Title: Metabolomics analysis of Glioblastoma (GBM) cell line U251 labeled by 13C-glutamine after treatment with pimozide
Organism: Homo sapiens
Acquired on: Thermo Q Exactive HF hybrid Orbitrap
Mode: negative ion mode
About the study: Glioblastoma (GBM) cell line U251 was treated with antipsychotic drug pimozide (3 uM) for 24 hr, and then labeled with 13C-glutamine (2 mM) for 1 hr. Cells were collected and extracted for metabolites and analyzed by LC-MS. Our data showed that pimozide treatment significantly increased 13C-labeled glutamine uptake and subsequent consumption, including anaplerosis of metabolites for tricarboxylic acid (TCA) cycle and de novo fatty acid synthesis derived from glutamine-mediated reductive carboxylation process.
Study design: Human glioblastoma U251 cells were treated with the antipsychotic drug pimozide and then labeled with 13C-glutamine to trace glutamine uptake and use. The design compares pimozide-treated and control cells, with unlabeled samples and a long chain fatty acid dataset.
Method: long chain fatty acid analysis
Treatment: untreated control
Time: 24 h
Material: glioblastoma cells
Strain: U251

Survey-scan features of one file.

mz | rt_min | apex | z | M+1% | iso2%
375.276 | 12.70 | 5.8e4 | - | - | -
405.322 | 12.70 | 5.2e4 | - | - | -
298.247 | 12.70 | 2.2e5 | - | - | -
479.278 | 12.70 | 1.3e5 | - | - | -
445.317 | 12.70 | 1.1e5 | 1 | 27 | -
283.228 | 12.70 | 1.0e5 | - | - | -
431.301 | 12.70 | 1.4e5 | - | - | -
407.262 | 12.70 | 1.3e5 | 1 | 30 | -
391.308 | 12.70 | 5.3e4 | - | - | -
523.286 | 12.70 | 5.1e4 | - | - | -
624.227 | 12.71 | 1.6e5 | - | - | -
635.378 | 12.71 | 5.6e4 | - | - | -
652.422 | 12.71 | 1.4e5 | - | - | -
614.270 | 12.71 | 8.8e4 | - | - | -
732.447 | 12.71 | 4.9e4 | - | - | -
646.208 | 12.71 | 5.8e4 | - | - | -
559.305 | 12.72 | 1.2e5 | - | - | -
718.432 | 12.72 | 9.4e4 | - | - | -
369.216 | 12.72 | 5.0e4 | - | - | -
368.220 | 12.72 | 1.6e5 | - | - | -
579.391 | 12.72 | 1.4e5 | 1 | 39 | -
666.436 | 12.72 | 8.6e4 | - | - | -
497.285 | 12.72 | 7.9e4 | - | - | -
566.291 | 12.72 | 6.6e4 | 1 | 34 | -
653.426 | 12.72 | 5.4e4 | - | - | -
374.264 | 12.72 | 8.3e4 | - | - | -
608.394 | 12.75 | 6.4e4 | 1 | 41 | -
642.437 | 12.75 | 2.1e5 | 1 | 37 | -
594.378 | 12.75 | 1.1e5 | 1 | 35 | -
495.272 | 12.75 | 1.0e5 | 1 | 35 | -
554.291 | 12.75 | 7.7e4 | 1 | 33 | -
537.365 | 12.76 | 5.2e4 | - | - | -
647.321 | 12.76 | 1.0e5 | - | - | -
211.134 | 12.76 | 6.7e4 | - | - | -
562.353 | 12.76 | 6.1e4 | - | - | -
542.289 | 12.77 | 1.3e5 | 1 | 35 | -
303.200 | 12.77 | 7.6e4 | - | - | -
376.253 | 12.77 | 5.0e4 | - | - | -
782.486 | 12.77 | 4.9e4 | 1 | 49 | -
464.278 | 12.77 | 2.6e5 | - | - | -
